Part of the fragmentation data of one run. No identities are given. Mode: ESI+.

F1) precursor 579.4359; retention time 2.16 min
103.046 (999), 104.050 (58), 350.262 (41), 364.279 (33), 477.365 (355), 478.369 (116), 479.372 (22), 491.379 (89), 492.383 (29), 579.436 (135)

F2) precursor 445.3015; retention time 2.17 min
108.053 (21), 136.051 (597), 137.054 (55), 153.079 (142), 168.081 (999), 169.084 (117), 185.109 (530), 186.112 (59), 307.190 (68), 309.206 (206), 310.209 (43), 323.223 (145), 324.226 (32)

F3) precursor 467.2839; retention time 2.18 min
329.174 (53), 330.179 (9), 331.190 (97), 332.193 (24), 345.206 (146), 346.208 (29), 467.284 (999)

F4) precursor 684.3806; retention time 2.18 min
99.015 (187), 164.085 (999), 165.089 (110), 262.130 (113), 290.127 (866), 291.130 (150), 417.232 (162), 418.235 (38)

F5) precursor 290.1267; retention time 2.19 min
99.015 (533), 100.018 (39), 121.038 (33), 123.054 (43), 132.056 (55), 135.055 (38), 149.060 (73), 164.085 (999), 165.089 (111)

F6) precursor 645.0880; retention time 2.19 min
193.970 (43), 250.037 (80), 366.045 (29), 382.043 (82), 402.129 (32), 438.106 (999), 439.109 (197), 440.103 (274), 441.106 (52), 609.109 (734), 610.112 (210), 611.106 (304), 612.110 (52), 645.087 (191)

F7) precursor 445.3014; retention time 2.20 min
108.053 (20), 136.051 (584), 137.055 (55), 153.080 (145), 168.081 (999), 169.084 (113), 185.109 (515), 186.112 (55), 307.190 (101), 309.206 (172), 310.209 (34), 323.223 (145), 324.225 (35)

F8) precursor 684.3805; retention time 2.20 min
99.015 (197), 164.085 (999), 165.089 (114), 262.130 (117), 290.127 (837), 291.130 (157), 292.132 (20), 417.232 (147), 418.236 (41)

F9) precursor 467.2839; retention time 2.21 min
329.174 (65), 330.180 (11), 331.190 (85), 332.192 (22), 343.191 (12), 345.206 (111), 346.208 (25), 465.268 (12), 467.284 (999)

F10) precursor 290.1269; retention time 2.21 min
99.015 (579), 100.018 (28), 123.053 (31), 132.056 (32), 149.060 (74), 164.086 (999), 165.089 (120)

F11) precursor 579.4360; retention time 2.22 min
103.046 (999), 104.050 (44), 350.264 (32), 364.276 (32), 477.365 (369), 478.368 (141), 479.371 (21), 491.380 (75), 492.385 (30), 579.437 (169)

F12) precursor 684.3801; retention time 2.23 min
99.015 (225), 164.085 (999), 165.089 (115), 262.130 (105), 290.127 (787), 291.130 (136), 417.232 (126), 418.236 (36)

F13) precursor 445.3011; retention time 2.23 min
108.053 (21), 136.051 (588), 137.055 (63), 153.080 (152), 168.081 (999), 169.084 (110), 185.109 (579), 186.112 (64), 307.190 (91), 309.206 (215), 310.209 (50), 321.206 (28), 323.223 (175), 324.227 (32)

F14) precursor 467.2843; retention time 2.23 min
329.173 (47), 330.175 (11), 331.189 (85), 332.194 (19), 343.190 (31), 344.192 (6), 345.206 (115), 346.211 (29), 465.268 (9), 467.284 (999)

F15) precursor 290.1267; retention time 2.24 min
99.015 (625), 100.019 (30), 132.054 (23), 135.055 (28), 149.061 (63), 164.086 (999), 165.090 (110)

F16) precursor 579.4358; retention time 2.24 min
103.047 (999), 104.050 (47), 350.259 (56), 364.278 (26), 477.364 (340), 478.370 (113), 479.371 (24), 491.379 (75), 492.383 (30), 579.437 (126)

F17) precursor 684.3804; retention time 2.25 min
99.015 (215), 164.085 (999), 165.089 (111), 262.130 (101), 290.126 (751), 291.130 (129), 417.232 (118), 418.236 (35)

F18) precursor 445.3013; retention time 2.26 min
136.051 (577), 137.054 (59), 153.079 (134), 168.081 (999), 169.084 (108), 185.109 (571), 186.112 (63), 307.190 (113), 308.193 (29), 309.206 (170), 310.209 (42), 321.207 (92), 323.223 (136), 324.225 (26)

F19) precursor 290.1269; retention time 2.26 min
91.024 (28), 99.015 (631), 149.061 (90), 164.085 (999), 165.089 (129)

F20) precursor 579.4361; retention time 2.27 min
103.046 (999), 104.050 (63), 184.023 (34), 350.261 (37), 364.280 (40), 477.366 (364), 478.368 (107), 479.371 (20), 491.379 (68), 492.385 (27), 579.434 (145)

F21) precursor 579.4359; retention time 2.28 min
103.047 (999), 104.049 (54), 350.261 (30), 364.279 (27), 477.366 (402), 478.368 (127), 479.370 (27), 491.382 (72), 492.381 (24), 579.435 (147)

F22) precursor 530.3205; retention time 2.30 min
99.015 (261), 128.082 (41), 136.051 (55), 156.079 (69), 164.085 (999), 165.089 (75), 168.081 (186), 185.109 (122), 210.131 (77), 248.115 (101), 262.134 (60), 276.107 (40), 290.126 (358), 321.209 (99)

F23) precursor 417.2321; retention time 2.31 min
99.014 (165), 121.037 (52), 164.086 (999), 165.088 (118), 262.129 (23), 290.125 (49)

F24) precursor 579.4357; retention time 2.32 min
103.047 (999), 104.050 (76), 184.023 (59), 350.260 (31), 364.276 (39), 406.163 (22), 477.364 (374), 478.369 (149), 479.365 (27), 491.382 (96), 492.387 (23), 579.436 (186)

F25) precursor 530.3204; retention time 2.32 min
99.015 (258), 142.062 (58), 164.086 (999), 165.088 (94), 168.079 (148), 185.109 (101), 210.131 (63), 248.116 (194), 250.124 (55), 276.107 (121), 290.129 (479), 321.207 (138), 361.661 (78), 403.218 (59)

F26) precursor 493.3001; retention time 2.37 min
93.041 (14), 136.051 (17), 137.034 (14), 178.101 (17), 181.082 (15), 343.184 (12), 357.206 (206), 358.209 (41), 359.219 (17), 361.164 (12), 493.301 (999)

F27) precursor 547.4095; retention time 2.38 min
130.048 (10), 160.062 (10), 164.084 (10), 229.105 (14), 331.119 (32), 420.243 (12), 420.306 (380), 421.308 (81), 422.310 (17), 433.338 (11), 494.001 (15), 515.115 (12), 515.372 (15), 547.408 (999)

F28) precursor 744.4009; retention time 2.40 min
121.038 (34), 149.038 (55), 164.085 (61), 206.099 (53), 216.084 (35), 234.097 (162), 308.139 (727), 309.140 (136), 336.134 (999), 337.138 (174), 463.240 (652), 464.244 (236), 590.344 (244), 591.346 (104)

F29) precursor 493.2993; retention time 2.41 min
95.055 (38), 100.084 (33), 168.081 (51), 185.108 (57), 253.061 (33), 357.207 (263), 358.205 (75), 363.209 (100), 364.212 (43), 418.276 (55), 456.250 (33), 490.310 (53), 491.317 (36), 493.302 (999)

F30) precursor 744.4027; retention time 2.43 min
149.037 (61), 164.085 (57), 216.084 (45), 234.097 (195), 290.128 (33), 308.138 (741), 309.142 (124), 336.134 (999), 337.139 (206), 463.239 (685), 464.243 (199), 465.243 (46), 590.343 (299), 591.345 (119)

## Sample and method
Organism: Moorena bouillonii
MS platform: impact HD
Study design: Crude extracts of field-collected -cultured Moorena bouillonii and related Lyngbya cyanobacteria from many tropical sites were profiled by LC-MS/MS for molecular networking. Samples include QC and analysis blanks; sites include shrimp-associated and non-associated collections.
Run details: shrimp association: shrimp; latitude and longitude as deposited: 15.16 N, 145.76 E; extract: dichloromethane-methanol (2:1); setting: Saipan; material: cyanobacterial biomass
Title: Moorena bouillonii extracts
